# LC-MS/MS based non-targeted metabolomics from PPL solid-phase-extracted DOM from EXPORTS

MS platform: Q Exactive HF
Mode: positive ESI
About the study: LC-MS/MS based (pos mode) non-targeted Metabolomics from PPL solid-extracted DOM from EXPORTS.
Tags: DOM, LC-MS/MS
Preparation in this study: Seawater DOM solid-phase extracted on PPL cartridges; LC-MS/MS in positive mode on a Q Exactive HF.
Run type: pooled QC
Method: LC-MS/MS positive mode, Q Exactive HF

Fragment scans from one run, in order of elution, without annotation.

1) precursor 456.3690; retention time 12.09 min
- 55.9795  2
- 64.9779  4
- 137.0085  6
- 147.9459  2
- 153.0032  22
- 155.0191  24
- 171.0141  100
- 178.0350  2
- 179.0546  5
- 181.0716  3
- 194.0294  8
- 197.0661  41
- 219.0552  8
- 220.0821  4
- 221.2289  2
- 245.2918  2
- 433.3508  6

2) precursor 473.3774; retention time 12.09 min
- 57.0707  14
- 61.0721  7
- 64.9781  32
- 74.0970  100
- 154.1988  6

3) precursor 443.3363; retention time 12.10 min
- 83.9854  2
- 91.1052  2
- 137.0085  2
- 153.0041  7
- 154.8930  2
- 155.0198  6
- 167.0200  7
- 169.0356  2
- 171.0141  16
- 179.0560  2
- 185.0297  58
- 185.0601  2
- 197.0665  3
- 217.7969  3
- 217.8233  7
- 255.7687  2
- 303.3185  3
- 443.3374  100

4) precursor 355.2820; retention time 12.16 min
- 80.9484  7
- 82.9455  33
- 90.9772  36
- 91.0579  15
- 158.9643  8
- 218.9182  7
- 221.1714  18
- 224.7380  7
- 355.2831  100

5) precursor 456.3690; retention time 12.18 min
- 64.9780  4
- 137.0085  7
- 153.0035  22
- 155.0189  22
- 171.0141  100
- 178.0359  3
- 179.0560  4
- 181.0718  2
- 194.0296  8
- 197.0663  36
- 219.0411  8
- 220.0816  4
- 391.7693  2
- 420.6593  2
- 423.4569  3
- 433.3486  5

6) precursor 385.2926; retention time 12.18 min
- 55.9620  4
- 74.0974  4
- 303.3225  8
- 385.2939  100

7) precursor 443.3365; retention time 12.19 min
- 77.0423  2
- 98.0807  2
- 137.0090  2
- 153.0040  8
- 155.0195  9
- 167.0198  9
- 169.0347  3
- 171.0143  21
- 179.0567  3
- 185.0296  73
- 191.0566  3
- 197.0669  4
- 303.3353  3
- 443.3372  100

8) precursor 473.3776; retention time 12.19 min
- 64.9781  43
- 74.0970  100
- 99.9365  6
- 280.0629  6
- 303.3133  10

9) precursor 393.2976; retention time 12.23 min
- 62.9825  7
- 74.0973  6
- 122.1193  5
- 129.9877  16
- 188.9509  5
- 281.1710  8
- 296.3052  5
- 303.3190  9
- 393.2971  100

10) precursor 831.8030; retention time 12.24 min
- 74.0969  5
- 84.0815  2
- 182.1547  3
- 196.1494  4
- 196.1698  100
- 213.1961  38
- 214.1801  8
- 217.1676  12
- 303.3133  3
- 460.4162  8
- 477.4421  9

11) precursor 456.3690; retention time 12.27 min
- 64.0497  2
- 67.9372  2
- 74.0971  3
- 80.1043  2
- 102.0497  3
- 137.0084  7
- 153.0034  24
- 155.0191  21
- 171.0142  100
- 179.0551  3
- 194.0311  5
- 197.0665  32
- 220.0835  3
- 303.3297  4
- 346.9862  3
- 391.3017  3
- 433.3515  2

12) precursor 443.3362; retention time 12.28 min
- 73.0929  1
- 78.9117  2
- 137.0081  3
- 153.0036  4
- 155.0197  7
- 167.0198  7
- 169.0347  2
- 171.0145  15
- 179.0556  2
- 185.0298  55
- 192.1858  2
- 219.0417  3
- 219.0664  2
- 303.3277  2
- 443.3365  100

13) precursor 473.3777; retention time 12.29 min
- 64.9781  26
- 74.0971  100
- 102.9798  6
- 251.7170  6
- 303.3323  8
- 390.2916  7

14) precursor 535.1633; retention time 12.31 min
- 57.0705  12
- 74.0971  100
- 113.0525  5
- 199.9423  5

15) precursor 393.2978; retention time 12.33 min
- 62.9823  10
- 82.9452  8
- 129.9875  17
- 219.0254  20
- 281.1718  7
- 393.2969  100

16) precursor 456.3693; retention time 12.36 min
- 74.0974  3
- 137.0082  4
- 153.0036  22
- 155.0191  20
- 171.0142  100
- 179.0563  3
- 181.0711  4
- 194.0298  5
- 197.0661  39
- 220.0816  4
- 303.3146  4
- 433.3512  3

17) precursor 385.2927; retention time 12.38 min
- 196.0061  4
- 385.2935  100

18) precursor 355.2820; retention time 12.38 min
- 73.0476  11
- 82.9454  38
- 90.9772  37
- 91.0579  15
- 158.9650  9
- 224.2560  8
- 285.0099  15
- 355.2826  100

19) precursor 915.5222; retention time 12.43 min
- 64.9779  5
- 74.0974  6
- 85.9227  5
- 90.9775  5
- 303.3300  12
- 337.4194  4
- 391.0614  4
- 403.9570  4
- 410.0044  4
- 470.3599  11
- 472.3749  16
- 540.8980  4
- 751.6328  100
- 753.6470  12

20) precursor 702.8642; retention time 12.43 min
- 64.9781  14
- 74.0972  11
- 80.9482  5
- 90.9771  63
- 100.9447  5
- 129.9878  16
- 158.9641  56
- 179.1671  5
- 224.2527  6
- 226.9516  100
- 474.9731  5
- 565.3676  5

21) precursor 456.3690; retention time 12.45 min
- 50.0678  2
- 64.9781  3
- 70.9103  3
- 74.0969  3
- 137.0088  5
- 138.0771  2
- 153.0034  21
- 155.0189  26
- 171.0141  100
- 179.0555  5
- 181.0710  5
- 194.0305  7
- 197.0662  37
- 220.0486  6
- 220.0830  6
- 391.3037  3
- 417.9899  3
- 433.3531  6

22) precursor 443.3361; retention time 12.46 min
- 137.0086  3
- 153.0038  8
- 155.0192  6
- 167.0196  7
- 169.0349  2
- 171.0142  18
- 179.0557  4
- 185.0299  51
- 219.0519  6
- 248.1897  2
- 303.3252  2
- 443.3369  100

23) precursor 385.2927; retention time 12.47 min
- 74.0968  11
- 139.0480  3
- 167.8714  4
- 217.9259  8
- 217.9513  12
- 218.0287  4
- 303.3331  5
- 307.2891  4
- 337.8451  4
- 385.2936  100

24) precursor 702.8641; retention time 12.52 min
- 52.0162  5
- 64.9781  14
- 74.0970  9
- 80.9484  8
- 90.9772  66
- 129.9880  15
- 158.9640  57
- 213.9659  5
- 226.9517  100
- 303.3229  17
- 371.1669  7
- 440.8779  5
- 648.4396  5

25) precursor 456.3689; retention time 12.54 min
- 58.9684  3
- 74.0970  4
- 137.0089  8
- 153.0031  22
- 155.0190  24
- 171.0140  100
- 178.0349  4
- 179.0558  4
- 194.0304  5
- 197.0663  37
- 433.3533  5

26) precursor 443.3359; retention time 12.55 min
- 106.9205  2
- 153.0041  6
- 155.0197  6
- 167.0201  7
- 169.0351  2
- 171.0138  17
- 185.0297  56
- 197.0654  3
- 216.8067  14
- 303.3100  2
- 303.3440  3
- 443.3369  100

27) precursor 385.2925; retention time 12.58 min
- 73.8928  4
- 74.0971  26
- 84.8904  4
- 161.0862  4
- 378.1243  4
- 385.2938  100

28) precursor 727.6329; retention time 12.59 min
- 54.0168  3
- 64.9777  5
- 74.0968  7
- 276.9144  4
- 303.3169  5
- 446.3587  14
- 472.3758  15
- 546.5936  4
- 702.9807  4
- 727.6333  100

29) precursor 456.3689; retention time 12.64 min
- 74.0971  3
- 137.0085  7
- 153.0033  28
- 155.0190  29
- 171.0141  100
- 179.0559  5
- 181.0717  6
- 187.9643  3
- 194.0307  10
- 197.0664  42
- 220.0828  3
- 229.0802  3
- 263.7080  3
- 303.3260  5
- 343.2380  3
- 395.3493  4
- 433.3546  7

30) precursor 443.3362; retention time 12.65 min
- 68.0136  2
- 79.9382  1
- 89.8867  2
- 137.0086  2
- 153.0036  7
- 155.0196  5
- 167.0194  7
- 171.0139  18
- 179.0566  2
- 179.1311  2
- 185.0296  51
- 191.0553  3
- 197.0664  3
- 303.3308  2
- 443.3365  100

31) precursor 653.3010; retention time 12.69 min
- 80.9485  7
- 129.9875  7
- 141.9703  7
- 185.0282  7
- 224.2580  7
- 265.9638  11
- 590.9249  6
- 638.6133  7
- 653.3004  100

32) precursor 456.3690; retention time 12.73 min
- 60.9797  2
- 74.0972  3
- 129.9413  3
- 137.0087  3
- 153.0036  19
- 155.0191  23
- 171.0141  100
- 179.0563  4
- 194.0299  8
- 197.0663  33
- 220.0817  4
- 303.3081  5
- 303.3421  5
- 433.3515  5

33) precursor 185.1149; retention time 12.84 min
- 57.0707  7
- 74.0972  34
- 116.9723  12
- 117.9802  12
- 150.9587  6
- 185.1149  100

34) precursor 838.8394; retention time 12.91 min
- 74.0972  6
- 80.9482  8
- 90.9772  52
- 129.9878  8
- 158.9639  49
- 224.2609  10
- 226.9515  100
- 265.9597  9
- 362.9256  12
- 430.9123  7
- 485.9677  7

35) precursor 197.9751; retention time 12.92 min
- 62.9824  100
- 85.9981  13
- 90.9770  9
- 129.9878  68
- 142.1591  26
- 184.1283  4

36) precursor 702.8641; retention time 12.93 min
- 66.0460  3
- 89.0604  3
- 90.9772  72
- 126.9108  3
- 129.9877  14
- 154.8914  3
- 158.9642  58
- 222.9963  6
- 226.9516  100
- 238.1901  4
- 362.9272  9
- 371.1611  4

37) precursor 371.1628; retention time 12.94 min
- 218.8267  11
- 303.3370  4
- 371.1628  100

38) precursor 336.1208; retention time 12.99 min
- 65.9603  4
- 98.0757  5
- 219.7556  10
- 303.3445  6
- 328.2041  4
- 336.1206  100

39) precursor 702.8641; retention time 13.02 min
- 64.9781  3
- 90.9772  72
- 129.9879  9
- 158.9641  56
- 222.9922  6
- 226.9518  100
- 362.9261  5
- 399.7398  3
- 635.7640  3

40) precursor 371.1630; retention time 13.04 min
- 57.0201  5
- 157.1276  4
- 266.1915  4
- 280.1613  5
- 303.3183  6
- 371.1630  100

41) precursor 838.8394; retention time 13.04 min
- 64.9780  7
- 74.0971  5
- 90.9771  50
- 129.9875  13
- 158.9639  40
- 226.9516  100
- 303.3130  10
- 303.3503  9
- 304.9775  4
- 362.9256  14
- 489.0396  5
- 546.8703  4
- 661.7273  5

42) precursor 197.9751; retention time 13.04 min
- 62.9824  100
- 69.0708  7
- 85.9983  15
- 90.9772  10
- 129.9879  92
- 142.1591  35

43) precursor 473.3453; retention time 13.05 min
- 74.0970  24
- 76.0903  5
- 145.0248  5
- 303.3113  10
- 473.3446  100

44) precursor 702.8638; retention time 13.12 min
- 64.9777  4
- 74.0968  3
- 80.9483  3
- 90.9772  69
- 129.9874  12
- 132.9679  3
- 158.9640  57
- 222.9801  5
- 226.9516  100
- 265.9617  5
- 333.7829  3
- 362.9243  8

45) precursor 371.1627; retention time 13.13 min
- 64.9783  6
- 133.8234  7
- 133.8905  5
- 230.9638  6
- 303.3341  11
- 371.1620  100

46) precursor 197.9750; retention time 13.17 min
- 62.9824  100
- 69.0707  4
- 83.0858  4
- 85.9981  12
- 90.9770  13
- 100.0326  4
- 129.9877  79
- 142.1592  32
- 162.1695  4
- 191.0160  5

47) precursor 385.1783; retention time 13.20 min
- 77.0176  6
- 303.3302  23
- 385.1779  100

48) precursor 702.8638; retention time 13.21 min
- 80.9484  3
- 89.0602  3
- 90.9771  79
- 129.9877  13
- 158.9640  68
- 222.9884  4
- 226.9516  100
- 265.9637  3
- 271.8666  3
- 357.0064  3
- 362.9282  4
- 654.5104  3

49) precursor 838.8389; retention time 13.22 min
- 90.9771  47
- 93.0932  5
- 129.9880  10
- 158.9644  50
- 172.8420  5
- 224.2473  5
- 226.9519  100
- 265.9620  7
- 294.9386  6
- 306.8184  6
- 362.9262  18
- 430.9126  5

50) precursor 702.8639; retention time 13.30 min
- 64.9780  3
- 74.0967  3
- 80.9484  3
- 90.9772  62
- 129.9878  10
- 158.9642  58
- 226.9516  100
- 236.9848  3
- 265.9636  4
- 303.3221  8
- 362.9267  5

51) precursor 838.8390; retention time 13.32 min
- 90.9772  41
- 129.9877  10
- 158.9643  47
- 226.9514  100
- 235.2507  4
- 265.9612  8
- 294.9398  5
- 362.9239  11
- 430.9095  5
- 476.1631  4

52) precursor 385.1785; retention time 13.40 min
- 87.9046  7
- 135.8254  8
- 174.0776  7
- 224.2662  9
- 335.2757  8
- 336.3321  8
- 385.1768  100

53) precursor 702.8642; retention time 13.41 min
- 60.9920  3
- 84.9980  3
- 90.9772  79
- 129.9877  14
- 158.9643  68
- 224.2578  4
- 226.9262  5
- 226.9517  100
- 362.9265  6

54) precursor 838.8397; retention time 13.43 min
- 62.9824  5
- 74.0971  9
- 90.9772  65
- 91.9326  4
- 110.9405  5
- 129.9877  15
- 158.9641  59
- 217.2167  22
- 217.2427  6
- 226.9518  100
- 265.9639  5
- 294.9390  6
- 303.3339  6
- 304.9734  4
- 320.6644  4
- 362.9275  15
- 430.9120  7
- 657.7922  5

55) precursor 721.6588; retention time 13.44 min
- 74.9925  3
- 80.9484  6
- 90.9773  6
- 114.1098  3
- 129.9879  10
- 216.9227  5
- 255.9346  4
- 265.9640  5
- 303.3374  6
- 474.4412  3
- 514.3845  3
- 721.6579  100

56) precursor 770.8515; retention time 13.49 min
- 74.0970  7
- 78.0145  4
- 90.9772  68
- 123.9385  4
- 129.9879  13
- 158.9640  64
- 189.7893  4
- 226.9517  100
- 227.0054  4
- 265.9613  6
- 303.3363  11
- 362.9266  8
- 652.3845  4

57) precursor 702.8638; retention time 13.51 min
- 58.0219  3
- 90.9772  73
- 129.9876  11
- 158.9642  60
- 219.0668  5
- 219.0927  6
- 226.9517  100
- 259.8576  2
- 293.0788  3
- 303.3461  3
- 304.9702  3
- 362.9254  6
- 382.0035  3

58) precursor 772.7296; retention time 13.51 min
- 57.0706  2
- 74.0971  5
- 81.0705  3
- 83.0860  2
- 90.9771  3
- 95.0860  3
- 154.1225  2
- 156.1749  51
- 210.1854  100
- 226.9531  2
- 227.2118  19
- 303.3077  2
- 303.3452  2
- 474.4296  3
- 491.4542  3

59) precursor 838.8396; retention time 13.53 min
- 74.0970  6
- 76.9633  4
- 80.0368  4
- 90.9771  44
- 129.9878  12
- 158.9646  50
- 221.1629  10
- 226.9518  100
- 265.9605  6
- 294.9386  6
- 297.8660  4
- 362.9267  13
- 430.9120  7
- 433.1793  4
- 657.4911  4
- 730.8561  4
- 785.4832  5
- 836.9850  4

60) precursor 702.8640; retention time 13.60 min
- 89.0602  4
- 90.9772  73
- 129.9879  14
- 139.0266  3
- 158.9642  65
- 161.8652  3
- 201.8398  2
- 214.8631  2
- 216.8828  7
- 216.9084  9
- 226.9261  4
- 226.9516  100
- 257.7256  2
- 265.9631  4
- 294.9400  3
- 303.3272  6
- 362.9271  6
- 441.3563  3

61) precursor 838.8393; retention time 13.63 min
- 74.0969  5
- 90.9771  45
- 98.9577  3
- 129.9878  11
- 145.1062  4
- 158.9641  47
- 224.8484  4
- 226.9516  100
- 265.9636  4
- 294.9392  5
- 327.2422  4
- 362.9258  18
- 430.9129  5
- 456.1829  4
- 697.5100  4

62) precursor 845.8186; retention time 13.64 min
- 69.0706  3
- 74.0967  5
- 154.1224  11
- 171.1497  5
- 196.1684  6
- 210.1852  100
- 224.2491  5
- 227.2117  23
- 228.1962  8
- 229.2000  6
- 399.7714  3
- 474.4292  7
- 491.4559  8
- 692.4554  3
- 718.6105  4

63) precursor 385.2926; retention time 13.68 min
- 74.9327  4
- 142.9387  8
- 219.0694  4
- 220.0449  7
- 220.0674  12
- 239.8649  4
- 385.2944  100

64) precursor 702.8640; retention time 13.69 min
- 75.0855  3
- 80.9482  3
- 84.9053  3
- 90.9772  69
- 126.8688  3
- 129.9880  11
- 158.9644  52
- 186.9361  2
- 226.9261  4
- 226.9517  100
- 362.9268  7
- 396.4236  3
- 428.4874  3

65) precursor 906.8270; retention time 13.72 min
- 81.0109  6
- 90.9772  42
- 113.0020  5
- 129.9881  10
- 144.1385  6
- 158.9645  47
- 225.7407  5
- 226.9517  100
- 251.1515  5
- 265.9611  10
- 283.2622  8
- 303.3310  7
- 319.2085  6
- 336.9951  6
- 362.9247  27
- 753.4910  13

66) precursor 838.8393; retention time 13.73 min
- 72.1065  3
- 90.9772  44
- 129.9874  10
- 158.9640  42
- 218.0668  4
- 226.9516  100
- 238.8819  4
- 265.9618  6
- 297.9529  4
- 303.3219  9
- 362.9283  17
- 430.9159  5
- 557.4642  5

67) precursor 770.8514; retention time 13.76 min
- 65.9568  2
- 80.9483  3
- 90.9771  64
- 129.9877  10
- 143.9284  3
- 158.9642  53
- 208.1133  3
- 224.2512  4
- 226.9258  6
- 226.9515  100
- 265.9606  5
- 294.9427  3
- 315.2490  3
- 362.9256  8

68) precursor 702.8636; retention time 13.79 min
- 56.0529  2
- 89.0604  3
- 90.9772  74
- 129.9881  12
- 158.9641  55
- 226.9259  5
- 226.9514  100
- 362.9266  5
- 501.3468  3

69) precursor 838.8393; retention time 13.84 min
- 74.0971  5
- 80.9482  5
- 90.9771  42
- 129.9878  15
- 158.9643  43
- 159.0417  4
- 226.9518  100
- 226.9757  2
- 265.9617  8
- 294.9386  7
- 310.8318  4
- 362.9261  13
- 410.4122  3
- 430.1460  4
- 430.9151  4
- 654.1799  5

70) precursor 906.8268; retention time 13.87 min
- 80.9486  7
- 90.9771  40
- 129.9874  10
- 158.9640  53
- 221.8552  8
- 226.9516  100
- 247.2036  4
- 265.9614  5
- 362.9264  19
- 753.4916  6

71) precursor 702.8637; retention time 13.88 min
- 57.9139  2
- 75.9861  2
- 80.9485  3
- 90.9772  74
- 129.9880  9
- 130.9736  2
- 133.0850  3
- 158.9642  62
- 166.2037  3
- 168.7955  2
- 217.2054  15
- 226.9516  100
- 303.3323  4
- 362.9252  5

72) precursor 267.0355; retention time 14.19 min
- 57.0705  4
- 73.0474  100
- 75.0266  4
- 81.0706  3
- 91.0579  87
- 95.0856  3
- 114.0737  6
- 192.9823  3
- 211.0275  6
- 225.0427  5
- 227.0235  10
- 229.0015  32
- 247.0128  5
- 248.9899  4
- 251.0042  9
- 252.9834  27
- 265.0201  22
- 267.0352  19

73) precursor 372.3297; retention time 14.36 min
- 53.8942  4
- 57.9003  4
- 58.0661  4
- 64.9138  4
- 73.0476  8
- 75.0045  4
- 77.0060  12
- 91.0579  17
- 95.0162  32
- 120.0479  4
- 150.8992  4
- 224.1992  4
- 285.0083  4
- 286.0100  10
- 354.3193  24
- 372.3297  100

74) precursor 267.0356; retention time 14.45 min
- 57.0710  5
- 73.0475  100
- 81.0708  3
- 91.0579  96
- 95.0864  5
- 114.0741  4
- 211.0275  5
- 223.0275  3
- 225.0435  4
- 227.0220  11
- 229.0016  39
- 247.0123  5
- 248.9900  5
- 250.9711  3
- 251.0044  8
- 252.9831  25
- 265.0197  21
- 267.0350  19
